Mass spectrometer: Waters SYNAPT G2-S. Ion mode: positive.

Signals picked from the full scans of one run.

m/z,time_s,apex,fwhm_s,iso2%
650.421,527,2.4e4,5,-
645.466,527,1.8e4,4,-
623.452,527,1.5e4,5,-
658.407,527,9.5e3,4,-
636.394,527,9.3e3,5,-
537.536,527,6.4e3,11,-
680.420,527,5.7e3,5,-
459.326,527,4.5e3,10,-
644.391,527,3.6e3,10,-
581.904,528,6.7e4,4,-
584.382,528,4.5e4,4,-
603.917,528,4.2e4,5,-
579.426,528,3.2e4,4,-
606.395,528,2.8e4,5,-
601.439,528,2.3e4,5,-
614.382,528,1.1e4,4,-
611.904,528,9.9e3,4,-
590.393,528,9.6e3,4,-
537.878,529,5.9e4,4,-
559.890,529,5.8e4,5,-
540.355,529,4.0e4,4,-
562.368,529,3.9e4,5,-
557.413,529,2.4e4,6,-
535.399,529,2.4e4,4,-
515.412,529,1.6e4,10,-
570.355,529,1.4e4,3,-
548.342,529,1.1e4,4,-
567.878,529,1.1e4,3,-
529.365,529,1.0e4,8,-
548.900,529,6.9e3,3,-
1057.722,529,6.2e3,4,-
515.864,530,5.8e4,4,-
518.342,530,4.7e4,4,-
513.387,530,2.2e4,3,-
1008.739,530,1.3e4,3,-
526.330,530,1.1e4,3,-
507.351,530,1.1e4,3,-
1029.669,530,9.9e3,3,-
1013.694,530,9.8e3,3,-
523.852,530,8.3e3,3,-
545.864,530,7.6e3,4,-
504.873,530,7.3e3,3,-
1053.775,530,6.0e3,4,-
369.351,530,3.8e3,7,-
537.395,531,4.5e4,9,16
493.852,531,3.9e4,4,-
920.687,531,3.7e4,3,-
496.329,531,3.0e4,4,-
474.316,531,2.8e4,6,-
471.838,531,2.6e4,3,-
925.642,531,2.2e4,8,-
941.617,531,1.6e4,4,-
969.668,531,1.3e4,4,-
965.710,531,1.1e4,6,-
485.339,531,9.4e3,7,-
463.326,531,6.9e3,3,-
1051.798,531,3.5e3,5,-
876.661,532,4.3e4,4,-
881.617,532,3.1e4,4,-
897.591,532,1.7e4,3,-
452.303,532,1.3e4,3,-
553.369,532,7.9e3,10,-
482.306,532,4.5e3,5,-
550.628,533,6.2e4,4,-
788.609,533,4.9e4,4,-
832.635,533,4.1e4,4,-
793.564,533,3.9e4,4,-
837.590,533,3.3e4,4,-
809.540,533,1.8e4,4,-
853.565,533,1.7e4,4,-
744.583,534,4.4e4,4,-
749.538,534,4.1e4,4,-
700.556,534,3.9e4,4,-
705.512,534,3.7e4,4,-
765.513,534,1.5e4,5,-
524.358,534,5.7e3,7,-
1024.617,534,4.3e3,20,-
556.284,534,3.4e3,16,-
656.530,535,3.8e4,4,-
661.485,535,3.6e4,4,-
677.461,535,1.3e4,3,-
573.433,537,3.3e4,5,-
617.460,537,2.6e4,4,-
612.504,537,2.3e4,4,-
568.478,537,2.2e4,3,-
680.478,537,4.3e3,8,-
485.381,538,3.8e4,4,-
529.407,538,3.1e4,4,-
685.435,538,2.8e4,7,13
441.355,538,2.5e4,3,-
663.454,538,2.4e4,8,12
736.539,538,7.3e3,10,-
701.412,538,6.5e3,9,-
722.506,538,5.6e3,59,-
607.391,538,4.1e3,9,-
708.508,538,3.7e3,9,-
553.380,541,7.0e3,4,-
550.903,541,4.4e3,5,-
413.266,543,6.9e4,4,-
393.297,543,3.3e4,3,-
980.594,543,1.1e4,67,-
329.243,543,6.0e3,4,-
1085.660,543,4.3e3,63,-
1128.684,543,4.0e3,61,-
1040.631,544,8.0e3,67,-
634.454,544,6.3e3,67,-
546.403,544,5.9e3,53,-
996.604,545,1.1e4,73,-
303.063,546,5.6e3,55,-
663.887,546,3.6e3,59,-
338.342,547,3.7e4,4,-
438.284,547,4.8e3,6,-
705.985,549,4.6e4,5,-
727.998,549,2.4e4,4,-
704.008,549,2.1e4,5,-
760.463,549,2.0e4,64,-
717.442,549,1.5e4,40,-
730.475,549,1.5e4,4,-
738.464,549,1.0e4,4,-
579.925,549,7.1e3,7,-
809.551,549,4.3e3,8,-
584.358,549,3.8e3,17,-
727.459,549,3.4e3,31,-
661.959,550,1.2e5,3,-
683.972,550,8.3e4,5,-
664.437,550,7.1e4,4,-
659.481,550,6.0e4,3,-
686.449,550,5.0e4,5,-
681.494,550,4.2e4,3,-
669.946,550,3.6e4,6,-
672.926,550,3.1e4,4,-
694.437,550,3.0e4,5,-
691.960,550,2.7e4,3,-
680.411,550,1.4e4,4,-
702.424,550,1.2e4,3,-
707.490,550,7.0e3,6,-
639.946,551,1.5e5,4,-
642.424,551,9.8e4,4,-
637.468,551,6.6e4,4,-
650.411,551,5.5e4,4,-
647.933,551,4.2e4,4,-
658.398,551,1.6e4,3,-
629.456,551,6.8e3,7,-
672.526,551,3.5e3,61,-
595.920,552,1.8e5,4,-
617.933,552,1.4e5,4,-
598.397,552,1.2e5,4,-
620.410,552,9.4e4,4,-
593.442,552,8.0e4,4,-
606.385,552,6.4e4,3,-
615.455,552,6.3e4,4,-
628.396,552,5.5e4,4,-
603.907,552,4.9e4,3,-
625.920,552,4.0e4,4,-
587.407,552,1.6e4,3,-
614.373,552,1.5e4,4,-
636.385,552,1.3e4,4,-
584.928,552,1.3e4,4,-
606.942,552,8.2e3,4,-
551.894,553,1.7e5,4,-
573.907,553,1.7e5,4,-
554.371,553,1.2e5,4,-
576.384,553,1.1e5,4,-
571.429,553,7.3e4,4,-
549.416,553,6.9e4,5,-
584.371,553,5.5e4,4,-
562.359,553,5.2e4,4,-
559.882,553,3.6e4,4,-
1101.727,553,3.0e4,3,-
1080.798,553,2.7e4,3,-
582.397,553,2.5e4,4,-
1085.753,553,2.3e4,3,-
543.381,553,1.8e4,4,-
540.902,553,1.2e4,4,-
592.360,553,1.1e4,3,-
587.549,553,5.8e3,9,-
529.880,554,1.4e5,4,-
532.358,554,1.0e5,4,-
1013.674,554,5.0e4,4,-
527.402,554,4.8e4,4,-
1036.771,554,4.3e4,4,-
1057.701,554,4.2e4,4,-
540.345,554,4.0e4,3,-
1041.726,554,3.1e4,4,-
537.869,554,2.4e4,3,-
521.368,554,1.8e4,3,-
499.354,554,1.6e4,4,-
518.889,554,1.3e4,3,-
565.566,554,7.7e3,8,-
595.378,554,7.0e3,61,-
657.367,554,3.7e3,5,-
948.719,555,1.1e5,4,-
507.867,555,8.4e4,4,-
953.674,555,7.4e4,4,18
510.345,555,7.4e4,4,-
969.649,555,7.0e4,3,23
992.745,555,6.1e4,4,-
488.332,555,5.9e4,6,-
485.854,555,4.9e4,3,-
997.701,555,4.5e4,4,-
